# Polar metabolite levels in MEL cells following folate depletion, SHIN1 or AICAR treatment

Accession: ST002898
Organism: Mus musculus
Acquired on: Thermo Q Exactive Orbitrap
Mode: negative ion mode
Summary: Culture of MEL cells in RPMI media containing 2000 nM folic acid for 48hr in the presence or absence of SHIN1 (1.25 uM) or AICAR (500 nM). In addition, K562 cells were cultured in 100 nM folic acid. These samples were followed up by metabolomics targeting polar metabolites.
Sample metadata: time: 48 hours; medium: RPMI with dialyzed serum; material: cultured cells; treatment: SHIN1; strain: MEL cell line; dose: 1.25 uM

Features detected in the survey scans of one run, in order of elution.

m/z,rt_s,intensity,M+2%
90.971,1127,1.6e5,-
448.789,1128,8.1e4,-
94.993,1130,5.0e5,-
432.815,1130,7.5e4,-
366.844,1131,1.0e5,-
75.009,1133,1.8e5,-
90.971,1134,1.8e5,-
244.905,1136,2.1e5,-
310.877,1136,1.3e5,-
350.870,1136,9.1e4,-
416.841,1136,6.2e4,-
94.993,1145,5.3e5,-
146.966,1145,3.6e5,-
95.980,1146,1.3e5,-
89.024,1148,1.9e5,-
94.993,1149,5.6e5,-
116.959,1149,3.0e5,-
95.980,1169,1.3e5,-
96.977,1169,8.6e4,-
116.928,1170,1.3e5,-
90.971,1175,1.9e5,-
96.977,1176,9.8e4,-
334.896,1179,8.2e4,-
294.903,1179,6.5e4,-
90.971,1184,1.9e5,-
75.009,1184,1.8e5,-
105.019,1185,3.0e5,-
94.993,1193,6.5e5,-
90.971,1193,2.0e5,-
89.024,1193,1.9e5,-
116.928,1193,1.4e5,-
96.977,1193,9.1e4,-
314.886,1193,8.9e4,-
146.966,1198,2.9e5,-
117.019,1201,2.3e5,-
89.024,1202,4.1e5,-
99.009,1202,3.3e5,-
101.024,1202,2.7e5,-
128.035,1204,2.1e5,-
87.009,1204,1.5e5,-
88.004,1204,1.4e5,-
98.025,1205,1.1e5,-
101.024,1207,2.4e5,-
105.019,1208,7.5e5,-
75.009,1208,5.2e5,-
89.024,1208,4.0e5,9
99.009,1208,3.4e5,-
96.970,1208,2.3e5,-
111.020,1208,1.0e5,-
80.965,1208,9.8e4,-
86.025,1208,8.3e4,-
98.967,1208,8.2e4,-
121.041,1208,6.6e4,-
115.040,1208,6.2e4,-
112.999,1208,5.5e4,-
83.025,1210,2.2e5,-
106.041,1210,1.7e5,13
109.041,1210,1.6e5,-
125.035,1210,1.3e5,-
74.025,1210,1.2e5,-
113.035,1210,9.4e4,-
122.036,1210,6.7e4,-
255.233,1211,1.8e5,-
281.248,1211,8.5e4,-
114.019,1211,7.1e4,-
99.020,1211,7.0e4,-
94.993,1216,6.9e5,-
89.024,1216,2.1e5,-
120.972,1216,2.0e5,-
75.009,1217,2.0e5,-
90.971,1217,2.0e5,-
89.024,1226,1.9e5,-
120.972,1229,2.3e5,-
90.971,1231,1.9e5,-
95.980,1231,1.4e5,-
90.971,1235,2.0e5,-
96.977,1235,1.0e5,-
94.993,1237,7.6e5,-
89.024,1237,2.4e5,-
99.009,1237,1.9e5,-
75.009,1241,2.6e5,-
75.009,1255,1.8e5,-
